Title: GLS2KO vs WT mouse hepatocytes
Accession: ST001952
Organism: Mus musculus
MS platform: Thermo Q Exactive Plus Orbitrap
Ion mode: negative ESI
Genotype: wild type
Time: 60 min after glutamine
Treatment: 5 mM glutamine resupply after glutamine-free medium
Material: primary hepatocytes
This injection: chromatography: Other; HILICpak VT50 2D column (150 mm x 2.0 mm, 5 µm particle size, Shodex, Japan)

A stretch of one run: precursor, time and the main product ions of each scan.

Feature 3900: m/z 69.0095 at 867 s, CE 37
# m/z,intensidade
69.010,100
67.469,15
67.382,14

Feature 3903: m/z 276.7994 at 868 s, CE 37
# m/z,intensidade
126.905,100
276.799,78

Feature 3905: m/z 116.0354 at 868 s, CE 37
# m/z,intensidade
89.015,100
97.482,58
76.732,57
63.734,52
71.855,52

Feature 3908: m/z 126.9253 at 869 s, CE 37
# m/z,intensidade
126.905,100
127.049,1

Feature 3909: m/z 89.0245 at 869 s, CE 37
# m/z,intensidade
89.025,100
78.888,26
56.403,22
81.311,21

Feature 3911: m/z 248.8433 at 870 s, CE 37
# m/z,intensidade
98.949,100
248.844,17
126.905,9
112.986,6

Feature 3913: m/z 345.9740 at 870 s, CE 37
# m/z,intensidade
100.946,100
179.007,20
336.457,17
58.651,17
90.598,15
87.158,14
65.485,13
72.156,12

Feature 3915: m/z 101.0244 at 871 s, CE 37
# m/z,intensidade
84.951,100

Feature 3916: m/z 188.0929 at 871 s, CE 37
# m/z,intensidade
70.845,100
72.046,66
97.390,25
154.315,13
121.529,13
68.165,13
68.578,12
146.673,12
79.453,12
63.411,12
90.673,11

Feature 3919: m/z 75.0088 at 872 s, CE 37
# m/z,intensidade
75.009,100
72.993,6

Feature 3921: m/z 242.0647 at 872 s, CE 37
# m/z,intensidade
102.056,100
174.078,29
170.044,24
130.087,7

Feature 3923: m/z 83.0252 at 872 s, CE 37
# m/z,intensidade
83.025,100
72.146,9
53.087,4

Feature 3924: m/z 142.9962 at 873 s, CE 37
# m/z,intensidade
75.009,100
72.402,12
65.934,7

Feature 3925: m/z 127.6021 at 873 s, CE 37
# m/z,intensidade
62.081,100
104.976,97

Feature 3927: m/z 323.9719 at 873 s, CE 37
# m/z,intensidade
126.905,100
251.950,4

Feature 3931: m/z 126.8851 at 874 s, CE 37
# m/z,intensidade
126.905,100

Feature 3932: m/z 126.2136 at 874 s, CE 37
# m/z,intensidade
71.297,100
97.382,24
55.542,20
64.635,20
82.094,18

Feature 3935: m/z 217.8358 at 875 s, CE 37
# m/z,intensidade
217.836,100
126.905,54
114.092,4
163.115,4
80.113,4

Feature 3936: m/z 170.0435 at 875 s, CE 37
# m/z,intensidade
102.056,100
72.636,8
54.853,5
91.567,5
83.303,5
66.245,5
89.241,4

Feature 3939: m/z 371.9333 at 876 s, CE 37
# m/z,intensidade
126.905,100

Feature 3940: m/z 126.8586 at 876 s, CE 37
# m/z,intensidade
126.905,100
127.049,1

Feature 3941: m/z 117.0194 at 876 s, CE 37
# m/z,intensidade
73.030,100
117.021,27

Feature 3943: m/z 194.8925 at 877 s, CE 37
# m/z,intensidade
126.905,100

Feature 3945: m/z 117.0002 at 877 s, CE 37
# m/z,intensidade
73.030,100
90.009,17

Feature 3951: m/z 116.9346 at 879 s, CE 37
# m/z,intensidade
116.935,100
73.030,30
71.904,10
105.872,5

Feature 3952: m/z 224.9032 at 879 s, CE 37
# m/z,intensidade
126.905,100
224.904,4

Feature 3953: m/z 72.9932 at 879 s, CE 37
# m/z,intensidade
72.993,100
70.793,19

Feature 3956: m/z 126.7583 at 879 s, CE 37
# m/z,intensidade
126.905,100
127.049,1

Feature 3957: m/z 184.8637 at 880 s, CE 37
# m/z,intensidade
126.905,100
184.864,32

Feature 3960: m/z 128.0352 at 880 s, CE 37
# m/z,intensidade
128.035,100
71.259,46
71.263,45
67.467,21
84.635,20
73.792,18
74.287,18

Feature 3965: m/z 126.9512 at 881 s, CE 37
# m/z,intensidade
126.905,100

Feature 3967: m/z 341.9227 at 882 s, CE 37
# m/z,intensidade
126.905,100

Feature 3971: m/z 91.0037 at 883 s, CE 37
# m/z,intensidade
72.419,100
89.083,57
74.110,57

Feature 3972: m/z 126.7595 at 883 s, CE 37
# m/z,intensidade
126.905,100

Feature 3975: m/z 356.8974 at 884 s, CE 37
# m/z,intensidade
126.905,100

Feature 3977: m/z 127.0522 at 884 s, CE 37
# m/z,intensidade
126.905,100
127.049,1

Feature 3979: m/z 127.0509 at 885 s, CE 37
# m/z,intensidade
126.905,100

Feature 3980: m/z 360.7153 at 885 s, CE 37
# m/z,intensidade
360.715,100
126.905,63
288.225,4
162.833,4

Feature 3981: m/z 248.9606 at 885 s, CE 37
# m/z,intensidade
98.949,100
112.986,11
126.905,10

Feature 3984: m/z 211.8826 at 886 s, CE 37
# m/z,intensidade
126.905,100
211.883,6
